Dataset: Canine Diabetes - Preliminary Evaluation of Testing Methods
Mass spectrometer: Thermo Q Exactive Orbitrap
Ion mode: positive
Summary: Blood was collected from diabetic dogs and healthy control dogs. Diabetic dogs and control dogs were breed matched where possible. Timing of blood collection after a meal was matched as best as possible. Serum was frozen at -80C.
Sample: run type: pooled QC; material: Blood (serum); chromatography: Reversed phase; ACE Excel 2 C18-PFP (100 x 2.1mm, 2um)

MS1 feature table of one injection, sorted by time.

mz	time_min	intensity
132.0767	0.89	5.6e5
136.0925	0.89	3.1e5
108.5363	0.89	2.2e5
184.0577	0.89	1.5e5
270.1356	0.89	1.4e5
143.9585	0.90	1.6e5
253.1264	0.90	1.4e5
248.1539	0.90	1.2e5
137.9867	0.90	1.1e5
145.9539	0.90	9.7e4
223.9878	0.90	1.4e5
100.0327	0.90	3.7e5
110.0086	0.90	1.6e5
88.5248	0.90	1.5e5
86.0600	0.91	6.7e5
117.0849	0.91	2.8e5
115.0632	0.92	4.4e5
152.0218	0.92	2.4e5
101.5275	0.92	1.7e5
97.0284	0.92	3.1e5
111.0391	0.92	2.5e5
132.0034	0.92	2.1e5
180.9894	0.92	1.9e5
127.0720	0.94	1.0e5
131.9740	0.94	1.5e5
274.0824	0.94	4.2e5
155.0537	0.94	1.1e5
118.5168	0.95	4.3e5
299.0586	0.95	1.0e5
167.9768	0.98	1.2e5
97.5337	0.99	1.1e5
142.9618	0.99	1.3e5
112.0321	1.02	7.5e5
163.0132	1.02	3.2e5
291.0437	1.02	1.2e5
89.0294	1.02	4.3e5
180.0321	1.02	4.0e5
134.0267	1.02	3.6e5
118.0320	1.02	1.0e5
135.0347	1.03	4.9e5
161.9945	1.03	1.1e5
156.0419	1.03	1.5e5
153.9555	1.05	9.8e4
80.0495	1.06	4.2e5
267.1366	1.07	2.4e5
289.1184	1.07	1.1e5
237.1262	1.08	1.3e5
142.9618	1.10	1.5e5
121.0963	1.17	1.4e5
142.9615	1.17	1.3e5
174.9912	1.20	2.1e5
115.0284	1.20	4.0e5
103.5203	1.20	2.0e5
106.0231	1.20	9.8e4
193.0015	1.20	9.7e4
204.0975	1.22	6.0e5
142.9614	1.22	1.2e5
91.0243	1.23	1.3e5
91.0274	1.25	7.3e5
97.9913	1.26	1.3e5
143.0393	1.26	1.2e5
151.0349	1.26	1.8e5
142.9616	1.26	1.3e5
119.0010	1.26	1.1e5
92.5223	1.27	2.9e5
162.9971	1.27	2.2e5
122.0191	1.28	5.5e5
98.5121	1.28	3.9e5
102.5354	1.29	1.3e5
145.0350	1.29	2.2e5
152.9468	1.29	1.0e5
129.9789	1.29	1.0e5
82.5371	1.30	2.2e5
81.0142	1.30	9.6e4
150.0139	1.31	4.9e5
142.9617	1.31	1.3e5
100.0290	1.33	1.3e5
142.9612	1.35	1.3e5
104.0528	1.38	6.4e5
172.0399	1.38	1.2e5
124.0968	1.45	1.1e5
107.0702	1.45	1.2e5
93.0154	1.45	1.1e5
142.9618	1.47	1.2e5
227.0764	1.57	7.8e5
142.9618	1.57	1.3e5
171.0135	1.58	1.9e5
134.5025	1.58	1.3e5
164.9478	1.60	1.6e5
141.9775	1.60	1.1e5
187.9639	1.60	9.7e4
142.9618	1.65	1.2e5
187.9864	1.66	1.0e5
142.9611	1.67	1.2e5
161.0239	1.68	1.0e5
142.9616	1.70	1.2e5
128.0191	1.72	4.7e5
89.0710	1.72	9.8e4
142.9614	1.73	1.3e5
142.9614	1.74	1.1e5
152.9972	1.75	1.6e5
166.9861	1.75	1.4e5
99.0033	1.75	2.6e5
176.9803	1.75	1.1e5
200.9719	1.75	1.1e5
167.0369	1.76	1.2e5
189.0188	1.77	2.5e5
97.0076	1.77	1.3e5
171.9916	1.77	3.4e5
83.0216	1.77	3.0e5
106.9919	1.77	1.7e5
148.9758	1.78	7.4e5
130.0498	1.78	4.6e5
116.9661	1.78	3.9e5
142.9616	1.78	1.2e5
126.9980	1.78	2.9e5
134.9867	1.78	2.0e5
125.0025	1.78	1.9e5
120.9807	1.79	7.2e5
144.9919	1.79	1.5e5
79.5195	1.80	1.6e5
142.9617	1.80	1.1e5
105.0032	1.80	1.9e5
130.9652	1.81	5.4e5
90.9766	1.81	1.1e5
121.0719	1.84	1.7e5
142.9624	1.84	1.2e5
139.0423	1.84	2.6e5
230.9802	1.84	2.2e5
238.9666	1.84	1.1e5
272.0072	1.84	2.5e5
137.0088	1.85	1.4e5
173.9880	1.85	9.6e4
157.5221	1.85	2.7e5
124.5075	1.85	1.6e5
143.0099	1.85	1.5e5
326.9936	1.85	1.5e5
261.0084	1.85	1.4e5
146.0144	1.85	7.2e5
155.5205	1.85	1.3e5
264.9637	1.86	2.8e5
124.9989	1.86	2.1e5
81.5206	1.86	3.0e5
255.0089	1.86	2.2e5
426.0173	1.87	1.4e5
616.0373	1.87	2.4e5
309.5244	1.87	2.2e5
165.0390	1.87	1.3e5
253.0654	1.88	3.4e5
104.0706	1.88	1.9e5
415.0394	1.88	1.9e5
631.0050	1.88	1.6e5
519.0209	1.88	1.6e5
404.5355	1.88	1.2e5
145.0225	1.88	7.7e5
87.0073	1.88	5.3e5
226.0551	1.88	4.5e5
621.0530	1.88	2.4e5
291.0095	1.88	2.2e5
218.0850	1.88	1.3e5
203.0020	1.88	1.2e5
231.9936	1.88	1.1e5
445.0001	1.88	3.3e5
215.5189	1.88	2.5e5
252.0704	1.89	6.6e5
116.0244	1.89	3.8e5
214.0034	1.89	3.6e5
404.0338	1.89	3.6e5
314.0400	1.89	3.1e5
220.0318	1.89	2.4e5
223.0398	1.89	1.7e5
115.0024	1.89	1.6e5
133.0316	1.89	1.5e5
310.5296	1.89	1.3e5
244.1117	1.89	7.2e5
310.0166	1.89	4.2e5
428.9773	1.89	3.9e5
204.0190	1.89	3.8e5
430.9943	1.89	2.2e5
102.0337	1.89	1.3e5
237.0096	1.89	1.2e5
115.9938	1.89	1.1e5
311.5319	1.89	5.9e5
429.0258	1.89	2.6e5
282.0819	1.89	1.7e5
436.9844	1.89	1.5e5
443.9919	1.89	1.3e5
179.9992	1.89	1.3e5
117.0180	1.89	1.0e5
166.5276	1.90	1.7e5
313.0267	1.90	1.1e5
232.9878	1.90	1.0e5
240.0969	1.90	1.7e5
123.0441	1.90	1.3e5
423.5090	1.90	9.9e4
189.0047	1.91	6.6e5
155.0197	1.91	6.1e5
189.1227	1.91	3.1e5
285.0180	1.91	2.0e5
156.5144	1.91	1.9e5
